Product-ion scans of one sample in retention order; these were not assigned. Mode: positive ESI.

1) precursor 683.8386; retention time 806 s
Tall (> 40 %): 117.092 186.123 380.247 389.255 409.266 409.769 438.294 438.795 447.294 467.306 496.331 505.339 525.351 563.380 621.418 679.467
Medium (10–40 %): 157.101 175.134 215.146 331.209 380.747 467.816

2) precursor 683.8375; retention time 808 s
Tall (> 40 %): 175.135 244.166 313.198 351.219 380.248 389.254 409.268 409.771 438.292 438.790 447.297 467.312 467.816 496.334 496.836 505.337 525.354 554.374 563.381 621.416 679.462
Medium (10–40 %): 215.144

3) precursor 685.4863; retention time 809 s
Tall (> 40 %): 117.091 175.134 186.125 380.247 389.252 409.266 438.290 447.293 467.305 467.809 496.833 505.337 563.380 621.419 679.463
Medium (10–40 %): 157.120 313.198 331.212 390.254 438.792 496.331 680.478

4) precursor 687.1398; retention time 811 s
Tall (> 40 %): 687.139
Medium (10–40 %): 389.252 409.267 438.287 467.313
Short (≤ 10 %): 157.103 175.134 313.193 331.213 351.226 371.243 380.244 409.771 438.790 447.293 487.326 496.325 505.334 563.378 564.384 621.418 679.462

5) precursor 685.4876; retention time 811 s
Tall (> 40 %): 117.091 186.124 351.226 380.247 389.251 409.268 409.768 438.291 447.295 466.305 467.312 467.813 496.334 496.834 503.321 505.337 525.349 525.862 563.377 621.421 679.460
Medium (10–40 %): 233.175

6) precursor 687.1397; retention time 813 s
Tall (> 40 %): 687.141
Medium (10–40 %): 389.254 438.286 447.294
Short (≤ 10 %): 117.091 157.104 175.134 186.124 313.198 331.211 351.225 380.246 409.265 438.788 467.315 467.811 496.336 505.339 525.353 563.378 621.415 679.463

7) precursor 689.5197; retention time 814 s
Tall (> 40 %): 686.805 687.141 687.474
Medium (10–40 %): 687.809 689.520
Short (≤ 10 %): 137.107 191.020 343.354 389.259 438.796 447.297 467.806 505.337 621.429 622.403 679.455 686.631 686.888 686.948 687.064 687.272 687.941

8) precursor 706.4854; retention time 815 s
Tall (> 40 %): 467.305 706.482
Medium (10–40 %): 172.065 186.126 233.176 380.249 389.256 430.965 437.775 438.290 467.817 505.327 506.339 525.361 563.381 583.903 661.698 687.144 687.455 703.523 704.493 704.552

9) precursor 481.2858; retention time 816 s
Tall (> 40 %): 481.286
Medium (10–40 %): 114.135 138.977 154.059 181.048 199.040 232.124 256.803 281.112 303.078 314.951 322.096 343.222 361.228 375.222 375.388 413.269 461.426 478.357 479.224 479.332 479.436

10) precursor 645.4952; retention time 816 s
Tall (> 40 %): 645.494
Short (≤ 10 %): 98.918 102.068 107.056 107.967 148.926 195.776 219.170 228.135 250.245 282.196 327.897 339.244 342.074 347.359 358.201 399.204 461.325 505.373 531.265 597.286 643.447

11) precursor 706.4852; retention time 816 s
Tall (> 40 %): 706.489
Medium (10–40 %): 99.083 175.134 184.074 186.121 233.172 409.278 438.300 438.778 447.297 467.311 496.856 516.342 525.363 563.384 612.924 679.470 686.792 687.148 687.462 703.535 704.526

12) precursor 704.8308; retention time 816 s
Tall (> 40 %): 184.076 186.121 342.216 351.233 351.734 379.230 389.256 438.301 438.786 447.298 467.310 496.329 525.339 554.379 563.407 621.414 679.463
Medium (10–40 %): 387.246 409.264 503.297 583.896 687.152

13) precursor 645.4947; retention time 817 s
Tall (> 40 %): 645.491
Medium (10–40 %): 643.484
Short (≤ 10 %): 98.987 146.103 157.121 210.084 299.173 327.221 335.212 339.216 341.279 345.058 357.084 364.814 371.068 418.097 505.288 561.487 585.318 589.398 642.477 643.546

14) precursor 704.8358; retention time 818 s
Tall (> 40 %): 117.091 233.168 273.186 409.271 447.292 525.857 563.386 621.427 686.811
Medium (10–40 %): 381.244 389.257 409.762 410.275 438.795 467.304 496.833 525.368 563.519 619.408 679.465 687.142 687.822

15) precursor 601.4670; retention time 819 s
Tall (> 40 %): 601.468
Short (≤ 10 %): 99.115 117.157 134.088 197.010 205.118 241.092 250.191 263.045 294.335 300.802 325.207 327.239 340.187 389.749 401.248 412.172 413.723 464.892 480.147 486.669 580.063

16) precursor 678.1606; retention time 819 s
Tall (> 40 %): 175.134 186.124 351.224 380.246 380.751 389.252 409.268 438.291 447.295 467.308 467.814 496.323 496.841 505.338 525.348 621.418
Medium (10–40 %): 313.199 342.216 390.250 409.771 563.377 603.408

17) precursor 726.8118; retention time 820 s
Tall (> 40 %): 121.028 179.071 186.127 371.240 438.289 498.303 706.804 726.806
Medium (10–40 %): 122.036 183.106 215.145 215.180 222.137 233.184 466.311 545.361 555.342 567.333 574.414 621.419 643.903 687.133

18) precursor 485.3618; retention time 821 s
Tall (> 40 %): 483.354 485.363
Short (≤ 10 %): 147.114 187.003 190.903 207.067 217.067 227.130 244.082 274.262 276.171 276.968 315.219 328.019 331.137 337.212 339.179 343.215 408.001 443.069 482.362 483.158

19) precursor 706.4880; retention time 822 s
Tall (> 40 %): 706.490
Medium (10–40 %): 186.122 389.246 467.306 679.467
Short (≤ 10 %): 117.092 175.128 215.144 244.164 322.205 380.753 409.266 429.280 438.299 447.296 467.812 496.333 496.832 505.329 525.359 563.391 621.409

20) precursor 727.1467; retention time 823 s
Tall (> 40 %): 727.148
Medium (10–40 %): 108.086 121.033 157.104 175.132 179.072 232.112 351.237 409.281 447.293 504.327 518.844 525.352 527.329 528.341 621.440 662.629 680.801 681.476 706.150 706.479 706.835

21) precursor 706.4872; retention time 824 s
Tall (> 40 %): 706.490
Medium (10–40 %): 438.293
Short (≤ 10 %): 157.102 157.123 184.074 351.730 380.253 389.256 409.264 438.791 447.295 467.308 467.815 496.336 496.824 505.337 525.349 525.852 554.369 621.431 622.409 679.457

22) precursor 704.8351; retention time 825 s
Tall (> 40 %): 117.093 175.132 186.122 233.177 273.191 331.207 342.222 380.247 389.257 409.272 409.768 438.286 447.296 448.295 467.310 467.811 496.336 505.341 525.361 679.458
Medium (10–40 %): 371.247 545.374

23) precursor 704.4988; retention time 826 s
Tall (> 40 %): 117.092 157.101 175.131 186.125 233.173 244.165 351.220 380.247 389.251 409.266 438.292 438.790 447.292 467.305 467.818 496.325 505.338 525.360 563.377 621.423 679.462
Medium (10–40 %): 313.200

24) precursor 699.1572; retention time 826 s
Tall (> 40 %): 117.092 157.119 186.123 380.243 389.256 409.268 438.289 447.293 467.314 554.878 563.374
Medium (10–40 %): 233.175 313.196 409.770 438.784 466.313 496.335 496.831 505.332 554.367 621.421 679.462

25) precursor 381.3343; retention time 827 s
Tall (> 40 %): 381.335
Medium (10–40 %): 271.333 301.215 343.233
Short (≤ 10 %): 127.869 173.076 193.087 199.110 207.018 225.160 226.035 244.949 259.177 265.209 270.146 291.232 309.335 333.209 340.355 341.199 350.105 363.145

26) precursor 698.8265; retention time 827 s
Tall (> 40 %): 117.092 157.102 175.133 186.123 389.250 409.268 409.774 438.290 447.295 467.309 496.331 496.830 505.339 525.352
Medium (10–40 %): 233.176 351.226 380.244 380.744 438.794 554.375 563.385 621.427

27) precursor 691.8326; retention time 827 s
Tall (> 40 %): 108.085 117.091 166.127 175.133 195.151 233.176 447.294 505.334
Medium (10–40 %): 115.076 137.107 157.102 157.123 184.894 185.119 186.122 196.137 291.206 309.229 389.245 563.376 621.422 689.525

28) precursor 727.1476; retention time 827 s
Tall (> 40 %): 727.148
Medium (10–40 %): 121.028 179.072 180.070 313.200 323.205 331.205 380.746 389.250 460.270 469.273 498.294 505.337 554.368 556.852 603.414 679.464 680.463 681.478 706.156 706.488 706.821

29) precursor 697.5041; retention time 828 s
Tall (> 40 %): 175.133 186.124 233.173 380.245 380.749 389.253 390.254 409.268 409.770 438.290 438.792 447.295 467.308 467.808 496.337 496.827 505.333 525.349 525.851 563.379 679.456
Medium (10–40 %): 331.212

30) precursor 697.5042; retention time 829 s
Tall (> 40 %): 117.092 380.247 389.254 409.269 438.289 467.309 496.330
Medium (10–40 %): 157.104 175.131 186.125 351.224 409.773 438.793 447.297 448.299 467.812 496.839 505.337 525.358 563.379 621.426 679.467

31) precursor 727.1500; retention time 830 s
Tall (> 40 %): 727.143
Medium (10–40 %): 121.028 179.073 186.129 429.283 467.310 467.802 469.289 525.387 554.373 563.379 583.415 585.378 622.415 680.803 681.123 685.435 706.157 706.484 706.541 706.822 707.141

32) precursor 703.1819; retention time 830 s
Tall (> 40 %): 175.133 380.247 389.252 409.269 438.289 438.792 447.297 467.312 467.809 496.329 496.830 505.334 525.352 563.383 621.425 679.463
Medium (10–40 %): 157.106 186.124 351.225 439.292 583.388 680.467

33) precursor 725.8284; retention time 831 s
Tall (> 40 %): 121.029 175.137 179.071 438.298 447.294 545.356 567.310 679.461 706.497 706.799 707.156
Medium (10–40 %): 133.084 225.181 382.227 409.260 411.227 467.310 496.337 525.349 556.335 621.434 680.788

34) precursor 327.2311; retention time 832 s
Tall (> 40 %): 327.231
Medium (10–40 %): 114.084 165.110 185.880 197.146 233.902 264.902 325.218
Short (≤ 10 %): 130.981 131.110 147.042 163.083 185.106 201.171 210.887 215.888 219.885 220.866 235.887 245.880 248.897 258.155

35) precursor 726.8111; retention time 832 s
Tall (> 40 %): 179.074 409.267 706.143 706.487 706.828 726.812
Medium (10–40 %): 122.030 246.142 275.158 290.158 389.249 431.745 438.792 545.358 554.384 556.346 564.362 568.379 642.773 681.129 705.414 723.166

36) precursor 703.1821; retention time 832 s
Tall (> 40 %): 380.247 389.254 409.268 438.291 447.295 467.310 496.332 505.338 563.381 621.421 679.459
Medium (10–40 %): 117.091 186.125 233.175 313.201 351.225 380.748 409.769 438.788 467.813 525.353 525.844

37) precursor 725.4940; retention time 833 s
Tall (> 40 %): 179.072 706.499
Medium (10–40 %): 121.030 250.855 255.158 302.213 331.215 389.255 409.271 429.276 467.824 469.278 496.364 505.333 528.320 563.394 567.319 680.808 681.109 681.162 706.169 706.826

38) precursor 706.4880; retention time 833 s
Tall (> 40 %): 706.489
Short (≤ 10 %): 117.092 186.124 371.236 380.247 389.252 409.271 409.775 438.289 438.793 439.289 447.295 467.312 496.336 496.827 505.336 525.353 554.370 563.381 621.424 679.456 680.468

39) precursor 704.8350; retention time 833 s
Tall (> 40 %): 175.134 313.203 380.249 389.253 409.270 438.291 447.294 467.309 467.810 496.332 496.829 505.337 525.353 563.379 621.423 679.459
Medium (10–40 %): 117.091 186.124 233.174 371.245 409.771 438.794

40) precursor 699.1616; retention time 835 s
Tall (> 40 %): 117.092 175.134 186.125 331.211 380.247 389.252 409.270 438.291 447.296 467.312 496.333 505.338 554.373 621.424
Medium (10–40 %): 313.201 351.228 409.774 438.791 496.838 525.356 563.384 679.465

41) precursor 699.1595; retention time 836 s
Tall (> 40 %): 117.092 175.134 186.124 313.200 351.225 380.248 389.252 409.267 438.289 438.793 447.295 467.311 467.811 496.331 505.340 525.355 554.377 563.377 679.460
Medium (10–40 %): 233.178 496.832 525.848

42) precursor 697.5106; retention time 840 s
Tall (> 40 %): 186.124 380.247 389.253 409.268 409.772 438.290 447.296 467.312 496.332 505.337
Medium (10–40 %): 117.092 175.134 233.176 313.200 331.212 351.227 438.792 496.835 525.354 525.859 563.379 679.468

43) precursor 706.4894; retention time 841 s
Tall (> 40 %): 706.490
Short (≤ 10 %): 117.091 186.123 313.198 371.242 380.247 389.253 409.269 409.771 438.289 438.792 447.295 467.310 467.814 496.334 496.833 505.337 525.351 554.375 563.381 621.424 679.464

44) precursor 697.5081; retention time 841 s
Tall (> 40 %): 117.093 157.104 175.133 186.124 313.196 351.226 380.248 380.750 389.253 409.270 409.770 438.288 438.790 447.294 467.313 467.813 496.334 505.337 563.378
Medium (10–40 %): 496.835 525.352 621.423

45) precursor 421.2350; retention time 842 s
Tall (> 40 %): 321.143 421.236
Medium (10–40 %): 98.974 107.095 139.073 141.019 141.094 146.981 149.022 155.002 158.992 173.004 174.989 181.057 185.052 193.037 212.016 221.050 231.056 295.133 322.146 377.273

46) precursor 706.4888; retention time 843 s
Tall (> 40 %): 706.489
Short (≤ 10 %): 117.092 175.133 186.125 313.200 371.243 380.245 389.253 409.268 409.771 438.289 438.790 447.295 467.313 467.813 496.333 496.836 505.338 525.350 563.378 621.425 679.463

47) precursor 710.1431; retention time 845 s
Tall (> 40 %): 706.488 706.822 707.156
Medium (10–40 %): 706.152 707.492 707.826
Short (≤ 10 %): 99.080 175.135 203.096 365.149 505.345 563.365 704.569 706.281 706.352 706.377 706.626 706.991 707.390 707.718 708.162 708.490

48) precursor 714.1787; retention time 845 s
Tall (> 40 %): 115.077 117.089 208.021 293.197 295.051 313.198 371.726 389.250 429.283 438.288 463.256 467.815 505.336 549.167 597.324 601.431 603.534 621.432 679.462 680.468 711.449 712.447

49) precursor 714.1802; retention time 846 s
Tall (> 40 %): 117.093 175.130 186.128 305.084 313.189 369.199 438.811 447.285 482.092 507.353 563.373 621.402 621.438 655.349 679.470 711.433 711.818
Medium (10–40 %): 209.024 242.114 663.463 711.784 712.124

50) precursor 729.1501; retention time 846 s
Tall (> 40 %): 706.156 706.494 706.812 707.164 727.149
Medium (10–40 %): 290.165 405.199 447.282 562.371 681.800 695.073 705.553 707.493 707.845 726.835 727.475
Short (≤ 10 %): 121.030 122.033 291.708 305.199 629.882 707.427

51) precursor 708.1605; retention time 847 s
Tall (> 40 %): 706.154 706.488
Short (≤ 10 %): 117.092 331.210 380.246 389.251 409.269 409.769 438.286 438.791 447.294 467.310 467.814 496.332 496.832 505.339 525.851 563.377 621.418 679.464 706.260 706.323

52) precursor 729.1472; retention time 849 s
Tall (> 40 %): 706.156 706.482 706.815
Medium (10–40 %): 330.844 458.294 481.245 679.479 706.038 706.579 707.164 707.831 726.821 727.483
Short (≤ 10 %): 409.259 470.817 485.271 504.310 507.287 545.368 576.922 621.399 687.509

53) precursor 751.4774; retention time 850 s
Tall (> 40 %): 706.153 706.485 706.818 707.144
Medium (10–40 %): 98.077 217.015 280.882 311.956 324.333 331.246 343.211 359.198 395.195 445.734 475.764 609.423 679.431 706.615 707.504 707.837 708.666 749.511

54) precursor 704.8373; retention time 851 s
Tall (> 40 %): 186.125 313.201 380.247 389.254 409.270 438.293 438.793 447.295 467.311 467.808 496.333 496.834 505.339 525.351 554.371 563.376 621.421 679.464
Medium (10–40 %): 117.092 351.228 409.768 680.466

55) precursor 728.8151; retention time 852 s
Tall (> 40 %): 706.156 706.490 706.826
Medium (10–40 %): 186.121 707.151 707.498 707.833 726.824
Short (≤ 10 %): 97.944 179.063 203.088 261.142 285.142 314.200 426.733 683.801 706.694 725.504 725.816 725.837 725.848 727.129

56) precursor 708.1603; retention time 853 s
Tall (> 40 %): 706.154 706.489
Short (≤ 10 %): 117.092 380.244 389.252 409.268 409.769 438.289 438.793 447.295 467.309 467.812 496.331 496.832 505.339 525.353 563.378 621.426 679.460 680.469 706.312 708.164

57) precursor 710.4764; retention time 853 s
Tall (> 40 %): 706.821 707.157
Medium (10–40 %): 706.486 707.489 707.822
Short (≤ 10 %): 203.093 307.098 447.286 505.335 621.422 705.060 706.071 706.151 706.721 706.997 707.237 707.340 707.729 707.980 708.155 708.489 708.851

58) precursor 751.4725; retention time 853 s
Tall (> 40 %): 706.150 706.484 706.825
Medium (10–40 %): 174.071 397.220 431.286 603.382 654.737 706.391 707.147 707.491
Short (≤ 10 %): 184.984 215.145 218.073 365.182 660.977 705.499 706.947 707.073 707.341 707.820 749.832

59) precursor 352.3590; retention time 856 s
Tall (> 40 %): 352.358
Medium (10–40 %): 95.088 177.163 212.085 295.123 321.149 336.151
Short (≤ 10 %): 142.109 142.125 160.097 193.999 194.160 209.140 222.083 241.107 244.063 292.119 322.887 332.205 333.100 333.137 350.227

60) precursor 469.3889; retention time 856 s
Tall (> 40 %): 469.391
Medium (10–40 %): 96.093 231.074
Short (≤ 10 %): 137.018 148.928 183.191 185.046 196.101 199.077 200.859 201.970 223.101 237.215 311.819 357.204 361.046 392.355 413.338 416.383 427.225 449.262 467.286

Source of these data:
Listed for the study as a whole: Homo sapiens, Rattus norvegicus
Instrument: maXis
Preparation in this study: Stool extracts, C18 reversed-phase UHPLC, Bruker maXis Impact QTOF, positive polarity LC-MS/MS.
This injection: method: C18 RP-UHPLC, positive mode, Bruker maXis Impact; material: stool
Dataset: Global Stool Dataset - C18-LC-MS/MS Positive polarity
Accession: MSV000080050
